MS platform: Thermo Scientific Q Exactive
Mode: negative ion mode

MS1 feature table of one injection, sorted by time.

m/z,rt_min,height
208.991,2.55,6.2e4
132.954,2.55,5.4e4
207.994,2.55,4.5e4
176.981,2.55,4.1e4
160.935,2.56,1.7e5
190.037,2.56,1.6e5
192.959,2.56,1.5e5
200.961,2.56,6.0e4
194.956,2.56,4.8e4
180.859,2.56,4.0e4
174.964,2.57,4.0e5
216.981,2.57,2.2e5
149.024,2.57,1.1e5
173.968,2.57,8.5e4
131.014,2.57,8.2e4
204.043,2.57,7.9e4
255.822,2.57,6.8e4
197.958,2.57,6.5e4
130.017,2.57,6.5e4
132.946,2.57,6.0e4
138.056,2.57,5.3e4
148.028,2.57,5.3e4
218.031,2.57,5.2e4
169.070,2.57,5.2e4
257.819,2.57,4.9e4
218.993,2.57,4.6e4
219.027,2.57,3.9e4
159.939,2.57,3.9e4
302.066,2.58,3.1e5
279.039,2.58,2.6e5
198.954,2.58,2.3e5
126.905,2.58,2.0e5
130.889,2.58,1.3e5
128.892,2.58,1.3e5
252.942,2.58,1.2e5
304.063,2.58,1.1e5
326.111,2.58,7.0e4
243.062,2.58,6.3e4
254.939,2.58,4.4e4
155.046,2.58,4.0e4
251.945,2.58,3.6e4
94.965,2.59,2.0e5
166.835,2.59,1.7e5
164.838,2.59,1.3e5
166.836,2.59,1.3e5
307.112,2.59,1.2e5
322.077,2.59,1.1e5
79.957,2.59,9.1e4
168.832,2.59,7.8e4
281.036,2.59,7.3e4
218.965,2.59,6.4e4
165.837,2.59,5.4e4
165.981,2.59,4.0e4
111.947,2.59,3.5e4
195.087,2.59,3.5e4
223.029,2.60,3.2e5
225.026,2.60,3.1e5
150.056,2.60,1.6e5
159.905,2.60,1.1e5
122.976,2.60,9.9e4
189.034,2.60,8.8e4
152.884,2.60,7.8e4
150.887,2.60,7.7e4
261.055,2.60,6.6e4
145.062,2.60,3.9e4
317.059,2.60,3.8e4
132.900,2.61,2.6e5
124.988,2.61,1.7e5
280.076,2.61,1.5e5
112.988,2.61,1.4e5
166.833,2.61,1.4e5
243.103,2.61,9.2e4
236.005,2.61,8.8e4
119.976,2.61,8.3e4
145.014,2.61,6.4e4
97.965,2.61,5.8e4
250.048,2.61,5.7e4
319.056,2.61,5.5e4
282.073,2.61,5.0e4
199.714,2.61,4.8e4
186.925,2.61,4.8e4
134.008,2.61,4.7e4
130.992,2.61,4.6e4
248.973,2.61,4.0e4
191.859,2.61,3.9e4
190.044,2.61,3.7e4
288.107,2.61,3.7e4
158.847,2.62,2.2e5
154.869,2.62,1.4e5
111.009,2.62,1.2e5
189.861,2.62,6.9e4
151.874,2.62,6.7e4
173.829,2.62,5.8e4
173.843,2.62,4.3e4
162.906,2.62,4.3e4
138.890,2.62,4.1e4
175.840,2.62,3.7e4
167.837,2.63,3.9e5
169.833,2.63,3.1e5
99.009,2.63,2.0e5
157.863,2.63,1.1e5
213.052,2.63,1.1e5
176.836,2.63,1.0e5
156.866,2.63,8.3e4
218.206,2.63,6.3e4
171.831,2.63,6.3e4
172.842,2.64,3.1e5
174.839,2.64,3.0e5
126.905,2.64,3.0e5
140.994,2.64,2.7e5
198.808,2.64,2.4e5
196.811,2.64,1.9e5
166.051,2.64,1.5e5
171.832,2.64,1.3e5
303.233,2.64,6.9e4
417.322,2.64,6.8e4
242.042,2.64,4.6e4
84.022,2.64,4.0e4
141.071,2.65,2.9e5
142.991,2.65,1.1e5
203.799,2.65,8.8e4
163.840,2.65,6.8e4
177.845,2.65,6.4e4
330.919,2.65,6.4e4
121.072,2.65,4.5e4
279.233,2.65,3.9e4
158.072,2.65,3.9e4
221.852,2.65,3.4e4
185.118,2.66,9.0e4
179.842,2.66,6.2e4
270.798,2.66,5.5e4
219.855,2.66,4.7e4
208.845,2.66,3.5e4
136.040,2.67,7.2e4
211.036,2.67,4.2e4
268.801,2.68,8.6e4
266.804,2.68,5.3e4
141.994,2.68,4.8e4
210.842,2.68,4.1e4
389.291,2.69,3.0e5
243.010,2.69,1.5e5
139.998,2.69,1.5e5
127.997,2.69,5.9e4
152.035,2.69,5.5e4
128.045,2.69,4.4e4
121.944,2.70,1.2e5
110.036,2.71,4.9e4
177.040,2.71,4.0e4
126.905,2.72,3.8e5
127.001,2.72,2.4e5
157.037,2.72,2.2e5
179.038,2.72,1.7e5
122.025,2.72,7.8e4
228.026,2.72,5.7e4
80.965,2.72,4.5e4
120.987,2.72,4.2e4
151.051,2.72,3.6e4
187.861,2.73,1.1e5
189.858,2.73,6.6e4
119.947,2.73,3.2e5
141.070,2.73,3.0e5
164.139,2.73,5.9e4
198.892,2.73,4.1e4
123.946,2.73,3.8e4
111.020,2.74,2.3e5
139.020,2.74,4.9e4
140.964,2.75,2.9e5
88.998,2.75,8.9e4
222.937,2.76,5.2e4
171.027,2.76,3.5e4
155.010,2.78,6.7e4
187.042,2.78,3.7e4
89.051,2.79,8.9e4
162.042,2.79,8.1e4
176.002,2.79,3.6e4
133.031,2.80,8.0e4
182.922,2.80,5.7e4
147.066,2.80,4.8e4
124.905,2.80,4.4e4
157.871,2.81,8.5e4
140.963,2.82,3.1e5
92.034,2.82,8.7e4
115.021,2.82,7.6e4
174.992,2.82,7.5e4
123.858,2.82,4.3e4
223.798,2.82,3.7e4
223.020,2.82,3.6e5
134.815,2.82,4.4e4
164.984,2.82,4.0e4
201.025,2.83,3.8e5
157.872,2.83,1.4e5
305.023,2.83,4.9e4
132.819,2.83,4.2e4
168.030,2.83,3.5e4
159.869,2.84,6.4e4
221.800,2.84,4.7e4
76.012,2.84,3.9e4
168.013,2.86,8.0e4
89.051,2.86,7.9e4
204.971,2.86,6.2e4
